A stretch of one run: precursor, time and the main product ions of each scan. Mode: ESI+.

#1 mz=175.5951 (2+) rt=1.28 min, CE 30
strong (>30%): 72.0813 70.0656 104.0656
medium (5-30%): 112.0869 116.0706 134.0446 88.0394 130.0862 152.5921 129.0182 116.0341 104.5675 60.0563 130.0973 55.0549 84.0810 139.0025
weak (<5%): 96.0443 158.0450 129.0741 74.0241 73.0846 130.0497 129.1103 175.5944 84.0446 158.0809 130.1227 98.0600 71.0690 111.0077 114.0550 148.0759 87.0442 81.0338 112.0756

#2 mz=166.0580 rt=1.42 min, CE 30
strong (>30%): 120.0807
weak (<5%): 121.0841 103.0542 131.0490 124.0473 107.0491 149.0597 120.0529

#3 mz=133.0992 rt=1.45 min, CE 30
strong (>30%): 87.0999
medium (5-30%): 86.0965 70.0735 70.5952
weak (<5%): 84.7588 93.8067 71.4069 57.7351

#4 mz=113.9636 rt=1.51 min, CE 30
strong (>30%): 68.1168 97.4222
medium (5-30%): 73.4641 108.2100

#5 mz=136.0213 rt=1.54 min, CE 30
strong (>30%): 136.0219 69.2283 69.2316 97.4264 62.0852 116.0945 74.7178 55.5698 52.3373 84.7923 80.1463 77.7483
medium (5-30%): 72.4563 63.1792

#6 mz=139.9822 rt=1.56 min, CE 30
strong (>30%): 116.9661 139.9825 69.0436 69.0469
medium (5-30%): 134.0530

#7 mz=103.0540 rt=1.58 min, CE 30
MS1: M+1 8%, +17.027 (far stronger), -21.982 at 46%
strong (>30%): 97.4237 70.5945 67.0484 60.0996 71.4792

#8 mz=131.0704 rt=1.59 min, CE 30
strong (>30%): 86.0966
weak (<5%): 96.0796 97.7652

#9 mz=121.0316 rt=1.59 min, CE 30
strong (>30%): 69.2881 97.4246 69.6773 80.8814

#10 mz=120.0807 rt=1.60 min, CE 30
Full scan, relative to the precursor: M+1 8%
strong (>30%): 64.7438 70.0220 68.9612

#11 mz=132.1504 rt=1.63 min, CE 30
strong (>30%): 86.0965
medium (5-30%): 70.3590 97.6708 95.0654
weak (<5%): 70.8324 70.0078 67.8019 90.5868

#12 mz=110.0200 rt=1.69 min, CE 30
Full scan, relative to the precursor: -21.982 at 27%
strong (>30%): 83.2077 60.0709 99.7460 69.7357 67.4817 60.3741 56.4445 64.2767 71.0893

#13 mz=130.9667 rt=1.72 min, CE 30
strong (>30%): 86.0966 70.0039
medium (5-30%): 126.1317 52.0647 59.9552

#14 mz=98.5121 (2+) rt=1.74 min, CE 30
strong (>30%): 81.0701
medium (5-30%): 87.0042 79.0546 72.9376 113.9639 70.0656 55.0548 57.9354 131.9742 69.4403 97.0096 90.9478 96.0092 71.0497 98.5119 56.9429 88.0043 57.0342 69.0340
weak (<5%): 55.0188 122.2826 80.1514 61.1120 144.8228 73.5426 58.1084

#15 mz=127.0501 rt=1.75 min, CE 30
strong (>30%): 80.0049 70.5957 117.1180 64.2535 59.7498 53.3718

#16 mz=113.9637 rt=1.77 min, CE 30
strong (>30%): 72.1640 68.2159 65.1446

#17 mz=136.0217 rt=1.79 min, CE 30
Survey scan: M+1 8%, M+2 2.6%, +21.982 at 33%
strong (>30%): 69.2303 136.0215 97.4267 76.0105
medium (5-30%): 88.8704 75.4160 60.4114

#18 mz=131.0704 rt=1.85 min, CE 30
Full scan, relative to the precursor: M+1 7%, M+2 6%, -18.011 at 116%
strong (>30%): 86.0968 52.5345 95.9821 66.1339

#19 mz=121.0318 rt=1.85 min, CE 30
strong (>30%): 58.5566 52.1236

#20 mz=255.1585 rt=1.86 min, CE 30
strong (>30%): 196.1164
medium (5-30%): 195.1131 195.1323 168.1217 238.1378
weak (<5%): 167.1181 197.1183 70.0656 126.0745 125.0711 194.1294 175.1233 99.0636 98.0602 213.1427 148.1125 71.0693

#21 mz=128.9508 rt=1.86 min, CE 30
strong (>30%): 68.2366 97.4237
medium (5-30%): 68.2330 83.6733 115.4105 126.3084 87.5090 95.3768

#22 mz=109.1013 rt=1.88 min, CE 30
strong (>30%): 70.5986 59.0707 54.7968 53.6775

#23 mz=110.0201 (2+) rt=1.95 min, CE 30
strong (>30%): 127.8167 102.4002 163.9909 63.3222 80.7155 94.1438 165.9734 56.5154 51.1372 52.1454 76.8599

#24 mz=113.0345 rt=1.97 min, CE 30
strong (>30%): 102.6040 97.4236 78.6953 72.7539

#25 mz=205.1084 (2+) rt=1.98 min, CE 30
strong (>30%): 120.0808 188.0706 84.0810
medium (5-30%): 146.0599 108.0444 129.1022 149.0234 147.1130 121.0840 130.0864 160.0411 262.1396 103.0539 144.0812 80.0498 245.1137 88.0394
weak (<5%): 189.0735 70.5946 116.0527 209.0919 178.0496 93.0702 160.5451 80.3308 174.4250 67.3458 114.6239 73.0291 90.0550 77.4080

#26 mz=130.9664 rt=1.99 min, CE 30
strong (>30%): 85.7349 117.3134 85.1486 83.3314 51.7907 88.1255 50.3476 51.5227

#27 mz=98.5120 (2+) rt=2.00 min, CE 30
strong (>30%): 81.0701
medium (5-30%): 87.0040 113.9635 79.0546 72.9376 70.0656 57.9353 69.4410 55.0548 131.9740 53.0393 88.0045 96.0092 97.0097 71.0497 116.9944 56.9426 90.9475 69.0337 98.5121 162.0266 116.9727
weak (<5%): 85.3522 87.5066 80.9451 133.9755 64.0728

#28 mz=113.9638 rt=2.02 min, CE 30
strong (>30%): 62.4921 72.0985 57.3039

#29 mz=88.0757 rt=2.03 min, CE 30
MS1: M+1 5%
strong (>30%): 88.0758
weak (<5%): 70.0656

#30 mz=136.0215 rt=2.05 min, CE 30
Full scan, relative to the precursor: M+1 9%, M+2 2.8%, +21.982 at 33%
strong (>30%): 136.0215 97.4248 133.2333 129.0482 70.7512 118.2200 62.7941

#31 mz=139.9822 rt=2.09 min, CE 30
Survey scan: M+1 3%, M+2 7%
strong (>30%): 116.9660 139.9822
medium (5-30%): 67.9209 61.0657

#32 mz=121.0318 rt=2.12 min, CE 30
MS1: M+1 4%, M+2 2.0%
strong (>30%): 74.3523 56.8839 71.4799 68.8299

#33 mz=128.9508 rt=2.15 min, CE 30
strong (>30%): 68.4156 97.4225 97.4279 68.4118 67.4493 81.7043 91.7087 64.7985
medium (5-30%): 51.0915 65.6988 58.2798

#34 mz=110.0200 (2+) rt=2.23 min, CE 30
strong (>30%): 124.2348 97.4239 52.6909 129.0272 69.7750

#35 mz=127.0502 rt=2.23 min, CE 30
strong (>30%): 67.8302 53.4598 52.7674 55.8708 75.5760

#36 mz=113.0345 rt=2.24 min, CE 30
strong (>30%): 57.8196 82.9331 60.7434 108.1130

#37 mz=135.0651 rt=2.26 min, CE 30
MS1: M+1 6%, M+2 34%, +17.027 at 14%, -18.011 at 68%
strong (>30%): 70.0044 55.1157 75.2110 54.4683 82.5519 57.5146 99.0793 53.1943

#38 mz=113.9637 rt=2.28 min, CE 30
strong (>30%): 69.4389 69.4421 97.4239 88.2305 59.2235

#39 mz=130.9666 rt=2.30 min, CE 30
strong (>30%): 70.2629 123.5547 64.2958 126.9830 54.4517

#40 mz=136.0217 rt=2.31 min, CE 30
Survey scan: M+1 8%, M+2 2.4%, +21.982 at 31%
strong (>30%): 136.0216
medium (5-30%): 132.4252 69.5109 80.3111 58.6985 66.0021 55.1211

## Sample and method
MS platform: Thermo Scientific Q Exactive Plus
